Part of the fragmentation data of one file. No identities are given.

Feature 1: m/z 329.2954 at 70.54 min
103.054:19 105.070:81 107.085:42 109.066:30 109.102:43 111.117:23 117.057:22 117.070:37 119.086:49 120.883:21 121.102:32 122.061:23 123.117:20 129.070:28 130.078:23 131.086:55 133.101:35 135.117:37 139.131:20 140.107:23 143.085:35 144.093:21 145.102:59 147.117:63 153.071:21 154.066:20 155.086:21 156.084:24 157.090:18 157.101:35 158.099:24 159.117:100 161.133:51 165.151:26 170.109:22 171.117:21
